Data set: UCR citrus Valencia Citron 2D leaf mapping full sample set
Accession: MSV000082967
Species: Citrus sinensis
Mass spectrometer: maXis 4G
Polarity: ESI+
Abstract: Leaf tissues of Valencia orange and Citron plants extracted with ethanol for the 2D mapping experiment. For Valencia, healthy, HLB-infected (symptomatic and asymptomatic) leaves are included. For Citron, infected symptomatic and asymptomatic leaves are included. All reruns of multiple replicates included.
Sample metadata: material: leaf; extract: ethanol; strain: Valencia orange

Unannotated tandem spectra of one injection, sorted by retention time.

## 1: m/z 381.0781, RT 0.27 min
381.075[999];
203.051[84];
116.069[82];
379.135[81];
289.068[52];
221.133[47];
261.029[34];
265.056[30];
201.006[29];
219.022[27];
160.983[26];
205.090[26];
177.077[24];
288.087[24];
128.021[23];
157.064[22];
215.044[22];
362.269[22];
144.094[21];
225.033[21];
258.038[21];
279.035[21];
290.060[21];
115.037[20];
150.051[20];
205.972[20];
209.051[20];
267.057[20]

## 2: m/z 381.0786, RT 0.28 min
381.079[999];
203.049[187];
379.151[112];
176.071[91];
116.070[90];
185.030[63];
277.026[57];
193.035[56];
305.092[54];
145.045[48];
155.026[43];
161.014[41];
110.980[39];
121.027[39];
255.012[38];
194.036[36];
204.055[36];
215.041[36];
170.032[35];
263.035[30];
129.089[29];
192.089[29];
190.028[28];
287.072[28];
117.074[27];
160.096[27];
179.030[27];
273.042[27]

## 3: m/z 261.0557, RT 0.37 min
243.048[999];
182.043[823];
177.052[735];
133.075[617];
196.913[617];
203.056[500];
190.126[441];
201.072[411];
232.001[353]

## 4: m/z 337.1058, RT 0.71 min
337.101[999];
105.033[150];
285.014[146];
324.986[124];
225.012[116];
247.048[116];
251.087[116];
267.011[116];
299.943[116];
308.946[111];
177.055[107];
147.043[103];
209.051[103];
236.969[94];
254.925[94];
159.074[86];
232.037[81];
308.895[77];
329.845[73];
307.146[69];
316.940[69];
192.915[64];
322.951[64];
246.952[60];
332.923[60];
230.865[56];
331.213[56];
313.000[51]

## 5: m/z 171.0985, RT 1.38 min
171.098[999];
160.071[121];
153.129[112];
158.987[78];
152.030[72];
135.112[68];
149.943[59]

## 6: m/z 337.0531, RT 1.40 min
337.054[999];
110.983[102];
177.058[82];
291.041[79];
172.950[70];
320.039[67];
164.067[64];
239.014[53]

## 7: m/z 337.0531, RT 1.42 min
337.052[999];
147.045[146];
145.025[111];
285.011[90];
221.011[69];
223.082[66];
124.067[59];
280.881[59];
192.995[49];
196.977[42]

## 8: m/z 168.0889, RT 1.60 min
168.090[999];
121.049[249];
129.018[174];
112.043[114];
149.076[90];
132.059[87];
84.956[75];
166.046[75];
145.987[60];
133.075[54];
150.118[54];
125.083[51]

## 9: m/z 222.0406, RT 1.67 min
222.043[999];
186.069[537];
187.074[321];
188.966[103];
219.009[103];
97.969[97];
107.059[94];
167.998[94];
182.026[88];
82.980[82];
90.977[82];
138.967[82];
174.963[80];
174.987[80];
159.966[77];
96.041[74];
131.078[74];
178.047[74];
188.074[74];
207.152[71];
116.997[68];
115.974[65];
212.960[65];
117.977[59];
159.040[56];
146.977[53];
158.069[53];
177.006[53]

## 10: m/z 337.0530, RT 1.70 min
337.054[999];
185.038[107];
177.051[86];
193.070[86];
296.003[73];
306.089[73];
105.031[47]

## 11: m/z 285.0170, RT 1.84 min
156.012[999];
285.019[851];
177.054[454];
105.032[401];
123.117[336];
158.007[196];
264.068[183];
254.045[179];
193.133[161];
251.153[161];
275.140[157];
258.023[153];
143.094[148];
245.150[148];
147.038[144];
220.996[144];
218.988[140];
250.149[140];
242.033[135];
257.013[131];
216.946[122];
222.048[122];
247.090[122];
254.015[122];
217.040[118];
224.135[118];
87.041[113];
78.038[109]

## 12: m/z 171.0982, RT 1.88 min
171.098[999];
142.004[108];
169.034[102];
168.057[77];
135.080[74];
130.008[71];
146.975[68];
166.032[51]

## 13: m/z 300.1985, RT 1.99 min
300.199[999];
156.010[782];
193.139[719];
123.113[374];
202.101[326];
269.043[217];
216.122[193];
102.088[190];
145.027[181];
157.013[133];
177.059[133];
105.034[130];
288.018[121];
260.041[115];
221.029[112];
228.010[109];
120.054[106];
207.145[94];
267.157[94];
95.087[91];
84.957[85];
259.040[85];
244.882[81];
275.002[81];
293.882[81];
168.026[78];
201.983[78];
115.037[75]

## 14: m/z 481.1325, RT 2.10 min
151.040[999];
464.126[514];
343.077[478];
177.055[464];
463.135[457];
481.131[435];
196.032[414];
297.059[378];
219.022[364];
465.124[350];
445.100[342];
104.991[300];
193.051[285];
293.326[285];
195.031[257];
304.047[257];
463.102[257];
163.037[250];
413.836[250];
363.099[242];
479.232[235];
427.117[228];
231.030[221];
397.986[221];
246.120[214];
317.066[214];
397.106[214];
453.025[214]

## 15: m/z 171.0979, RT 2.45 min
171.098[999];
148.016[143];
164.807[56];
142.084[51];
149.960[51]

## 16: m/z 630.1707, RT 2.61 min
303.088[999];
153.018[566];
359.044[501];
465.147[452];
476.120[410];
331.103[388];
304.089[365];
449.142[342];
395.060[270];
195.027[243];
177.054[228];
450.142[220];
630.169[209];
85.027[201];
345.092[190];
377.047[186];
483.105[182];
251.034[171];
360.048[152];
477.119[144];
317.071[140];
331.074[129];
503.092[129];
127.037[122];
147.067[122];
178.053[122];
484.102[122];
145.054[118]

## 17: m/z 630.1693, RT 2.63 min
303.085[999];
465.136[165];
503.085[161];
85.026[158];
449.130[158];
476.123[140];
479.144[104];
195.027[102];
129.055[101];
147.066[101];
153.018[98];
611.186[98];
377.054[97];
304.099[95];
359.038[95];
413.133[89];
630.170[83];
154.021[79];
477.121[77];
331.100[76];
328.072[75];
345.101[73];
483.108[70];
259.043[66];
341.034[63];
360.040[61];
413.081[61];
455.063[61]

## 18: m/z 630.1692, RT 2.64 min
303.085[999];
177.055[288];
304.088[268];
476.110[216];
465.136[191];
319.069[175];
449.140[170];
395.070[120];
153.017[112];
377.041[107];
431.129[105];
129.055[103];
318.068[97];
147.065[90];
178.060[77];
345.092[75];
359.055[72];
630.162[67];
478.124[63];
151.072[62];
318.090[62];
341.032[60];
363.020[58];
432.123[58];
466.160[57];
466.130[55];
216.014[52];
331.088[52]

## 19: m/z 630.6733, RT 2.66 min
303.086[999];
476.110[344];
153.020[312];
331.096[254];
449.138[236];
318.074[218];
377.050[204];
147.065[192];
317.068[151];
611.213[133];
503.089[121];
359.046[115];
304.086[94];
171.012[92];
281.067[92];
177.052[87];
263.049[87];
483.112[85];
301.902[82];
347.043[82];
253.054[80];
466.132[78];
130.066[76];
413.125[76];
579.159[73];
233.015[71];
395.073[71];
402.983[71]

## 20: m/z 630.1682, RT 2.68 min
476.111[999];
303.085[762];
630.172[716];
449.144[351];
465.139[219];
147.063[202];
477.119[191];
301.069[170];
177.052[157];
331.095[153];
304.088[139];
431.128[139];
344.016[120];
153.020[116];
466.145[111];
609.190[96];
611.197[96];
318.061[95];
271.062[87];
447.138[87];
610.181[82];
612.199[77];
450.150[75];
413.113[68];
377.051[66];
419.054[64];
484.123[64];
325.067[62]

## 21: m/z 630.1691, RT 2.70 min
303.085[999];
476.114[509];
630.170[480];
465.140[241];
147.064[202];
449.148[192];
153.016[146];
477.118[134];
304.086[124];
129.052[123];
301.065[102];
177.054[89];
345.095[87];
466.133[86];
431.129[79];
331.097[76];
450.146[72];
377.056[71];
484.124[67];
475.099[59];
307.996[57];
85.025[54];
557.151[54];
463.113[52];
219.015[51];
253.049[51];
261.084[51];
359.044[51]

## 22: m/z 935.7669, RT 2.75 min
303.085[999];
667.150[476];
377.056[371];
630.672[366];
153.016[364];
630.174[350];
359.043[328];
177.056[288];
304.085[267];
395.070[205];
341.030[184];
465.138[174];
649.133[161];
685.163[156];
609.189[147];
449.133[142];
668.154[142];
301.071[121];
466.143[119];
195.026[118];
476.106[108];
521.102[91];
331.061[86];
455.058[86];
631.178[86];
202.018[83];
503.084[80];
463.113[76]

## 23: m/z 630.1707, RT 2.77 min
303.084[999];
476.114[476];
630.169[287];
153.016[272];
465.138[196];
304.085[187];
359.046[156];
377.052[151];
331.098[145];
177.053[144];
395.062[104];
219.018[95];
129.054[93];
341.036[85];
466.140[82];
147.064[75];
85.030[67];
431.127[66];
305.092[64];
477.124[64];
345.101[62];
503.087[58];
325.067[57];
449.136[56];
413.124[53];
215.001[48];
485.127[46];
154.018[43]

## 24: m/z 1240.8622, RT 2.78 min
633.179[999];
303.086[590];
611.198[284];
634.188[226];
667.152[148];
465.136[104];
304.088[100];
449.145[91];
612.193[81];
301.067[78];
476.118[69];
609.187[63];
629.128[57];
413.117[56];
463.126[49];
631.166[49];
331.097[45];
935.773[45];
635.181[45];
431.132[42]

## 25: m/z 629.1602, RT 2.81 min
301.071[999];
303.088[409];
476.112[409];
431.128[258];
302.072[253];
463.123[234];
286.043[219];
219.021[214];
449.138[214];
465.129[210];
153.015[190];
97.989[161];
381.084[156];
485.005[151];
361.133[141];
627.349[141];
145.027[132];
395.058[132];
205.991[127];
501.060[127];
175.083[122];
240.136[122];
377.045[117];
467.122[117];
177.050[107];
201.002[107];
229.047[107];
523.098[107]

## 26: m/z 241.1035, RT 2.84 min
241.101[999];
156.136[137];
139.079[126];
131.941[108];
183.147[101];
98.973[97];
195.975[90];
201.006[43]

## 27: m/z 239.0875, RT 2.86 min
239.087[999];
206.002[67]

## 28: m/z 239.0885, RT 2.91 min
239.086[999];
153.045[126];
139.043[106];
219.086[93];
168.037[90];
177.050[90];
221.041[84];
145.022[81];
173.093[81];
206.982[81];
221.082[81];
121.061[77];
126.053[77];
166.058[77];
124.988[74];
149.058[74];
210.169[71];
143.000[68];
203.107[64];
205.126[64];
105.036[61];
133.084[61];
155.066[61];
109.100[55];
161.139[52];
193.120[48];
163.021[45]

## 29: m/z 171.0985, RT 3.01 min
171.098[999];
114.965[119];
153.055[116];
149.046[98];
92.055[95];
131.932[84];
150.018[84];
124.038[63];
147.963[63];
130.029[60];
149.971[53]

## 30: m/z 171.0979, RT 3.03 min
171.099[999];
138.050[212];
156.051[116];
161.036[104];
159.054[88];
148.018[80];
145.928[72];
159.970[72];
152.987[64];
150.008[44]

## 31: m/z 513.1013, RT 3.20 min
513.108[999];
177.054[276];
337.053[236];
85.027[124];
511.292[121];
437.071[115];
499.170[109];
153.990[103];
217.045[100];
443.125[97];
304.971[91];
151.079[88];
253.822[88];
338.111[88];
179.058[85];
327.140[85];
355.104[85];
482.106[85];
267.122[82];
315.044[82];
389.938[82];
219.052[79];
352.816[79];
134.036[76];
159.063[76];
223.071[76];
239.169[76];
250.938[76]

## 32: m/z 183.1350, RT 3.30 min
183.134[999];
156.135[199];
159.968[142];
143.938[107];
171.053[82];
107.949[75];
113.964[60];
148.973[50]

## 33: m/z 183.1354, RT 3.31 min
183.135[999];
159.972[243];
156.136[163];
112.957[106];
141.957[86];
81.069[60];
97.966[48];
157.149[46];
165.004[41];
113.967[40];
177.951[38];
90.947[36];
83.952[29];
140.940[29];
165.122[29];
131.974[24]

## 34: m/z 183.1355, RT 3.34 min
183.135[999];
141.955[230];
156.135[210];
131.972[116];
155.969[97];
97.965[77];
130.941[68];
161.088[65];
90.946[60];
142.959[60];
177.976[60];
112.952[51];
124.037[51];
160.967[51];
84.958[34];
159.970[31]

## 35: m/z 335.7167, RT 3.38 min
194.172[999];
316.261[879];
85.027[759];
302.067[614];
105.016[530];
277.212[530];
95.089[481];
275.892[470];
127.037[433];
158.998[433];
292.043[421];
186.009[409];
317.258[409];
324.103[409];
331.124[409];
282.035[385];
327.119[385];
258.964[373];
280.042[373];
284.189[373];
275.072[361];
109.026[349];
179.991[349];
301.130[349];
298.048[337];
200.799[325];
204.934[325];
177.061[313]

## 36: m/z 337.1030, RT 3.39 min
337.103[999];
250.096[377];
177.057[217];
249.067[217];
316.261[197];
331.118[184];
145.045[163];
109.027[136];
127.032[126];
289.056[119];
151.033[116];
134.125[105];
261.104[102];
134.085[99];
249.104[99];
324.216[99];
274.710[92];
295.271[92];
325.111[92];
232.050[88];
137.094[85];
267.253[85];
279.124[85];
246.155[82];
260.070[82];
159.028[78];
171.113[78];
216.065[78]

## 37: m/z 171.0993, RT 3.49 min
171.099[999];
147.026[144];
135.114[136];
159.058[119];
131.928[90];
148.978[86];
107.957[82];
150.005[82]

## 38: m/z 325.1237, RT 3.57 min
325.126[999];
178.056[228];
177.050[160];
145.030[157];
278.999[149];
123.111[135];
302.143[110];
287.896[99];
208.124[96];
240.132[88];
248.025[85];
295.122[85];
133.076[83];
210.042[83];
313.080[80];
219.891[77];
303.695[77];
105.025[74];
196.940[74];
225.023[69];
315.164[69];
203.893[63];
209.887[63];
319.034[61];
258.871[58];
305.015[58];
305.157[58];
306.980[58]

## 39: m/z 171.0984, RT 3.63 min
171.099[999];
148.020[185];
149.942[136];
130.007[82]

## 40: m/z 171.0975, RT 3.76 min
171.098[999];
130.012[157];
139.051[127];
150.015[120];
168.025[120];
125.091[79];
140.950[60]

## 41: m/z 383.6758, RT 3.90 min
383.676[999];
199.070[102];
341.166[97];
131.064[91];
187.923[91];
214.100[88];
354.670[88];
355.177[88];
374.709[88];
238.094[85];
245.125[77];
146.049[74];
262.106[68];
317.107[68];
305.084[65];
338.076[65];
347.144[63];
381.206[63];
130.067[60];
209.013[60];
281.006[51];
326.656[51];
321.973[48];
166.148[46];
367.674[46];
362.961[40];
368.666[34]

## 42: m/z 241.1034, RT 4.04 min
241.105[999];
194.175[115];
178.957[109];
145.891[102];
199.140[102];
214.942[102];
151.044[99];
220.949[99];
161.035[96];
209.186[90];
105.034[84];
139.111[81];
154.034[78];
165.055[78];
205.016[71];
118.943[68];
211.014[68];
217.018[68];
99.041[65];
157.070[65];
230.061[65];
98.970[62];
188.914[62];
208.980[62];
220.984[62];
84.958[56];
128.988[56];
129.090[56]

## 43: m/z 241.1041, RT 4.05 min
241.105[999];
184.086[186];
171.128[163];
197.002[152];
230.192[141];
195.023[134];
227.920[119];
84.961[115];
156.072[115];
123.111[108];
145.035[104];
159.995[97];
196.954[97];
177.958[93];
129.016[89];
147.031[89];
219.108[89];
182.093[85];
217.101[85];
177.052[78];
207.028[78];
211.047[78];
215.024[78];
159.960[74];
175.043[74];
179.013[74];
202.095[74];
152.996[71]

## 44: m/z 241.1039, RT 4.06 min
241.105[999];
143.092[170];
168.978[100];
199.148[89];
177.941[78];
177.977[78];
193.142[78];
173.041[75];
173.986[75];
220.770[72];
230.042[67];
123.026[64];
198.003[64];
158.997[61];
200.003[61];
206.074[61];
223.130[56];
238.109[56];
151.020[53];
166.867[53];
209.097[53];
231.122[53];
85.063[50];
99.983[50];
118.940[50];
230.126[50];
239.076[50];
202.104[47]

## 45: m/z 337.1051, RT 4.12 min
337.108[999];
250.108[235];
275.057[185];
147.115[175];
197.965[165];
90.947[150];
249.110[150];
123.116[145];
215.163[140];
250.013[140];
271.096[140];
205.071[135];
176.099[130];
289.051[130];
202.119[125];
255.917[125];
260.004[125];
221.860[120];
248.206[115];
291.190[115];
293.994[115];
326.084[115];
335.074[115];
231.978[110];
119.080[105];
219.068[105];
244.096[105];
292.033[105]

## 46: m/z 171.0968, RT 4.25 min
171.098[999];
160.046[124];
140.033[113];
150.061[95];
110.064[77];
131.926[44]

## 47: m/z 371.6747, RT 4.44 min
371.678[999];
343.082[436];
349.663[364];
327.653[300];
341.161[208];
328.161[151];
328.056[141];
340.654[139];
358.102[122];
350.663[115];
344.081[103];
278.149[93];
299.152[86];
362.669[86];
323.154[81];
235.050[79];
269.136[79];
217.081[77];
342.068[77];
340.165[74];
239.103[72];
127.083[69];
259.080[69];
183.061[67];
195.065[67];
284.143[67];
163.074[65];
271.110[65]

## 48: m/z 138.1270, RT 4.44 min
138.124[999]

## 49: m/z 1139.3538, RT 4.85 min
395.108[999];
396.111[206];
767.235[136];
768.240[93];
397.114[47];
365.069[45]

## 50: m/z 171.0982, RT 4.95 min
171.097[999];
84.942[101];
136.049[93];
153.128[93];
129.931[66];
130.006[51];
155.981[47]

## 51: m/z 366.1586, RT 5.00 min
357.153[999];
358.156[296];
357.654[240];
244.099[180];
277.228[170];
362.975[156];
121.101[153];
311.075[153];
316.119[153];
306.179[143];
202.103[140];
321.045[137];
334.395[137];
337.058[137];
189.005[110];
302.861[110];
167.126[107];
190.905[107];
293.100[107];
358.932[107];
359.237[107];
366.158[107];
184.130[103];
293.061[103];
320.940[103];
362.185[103];
175.141[100];
257.926[100]
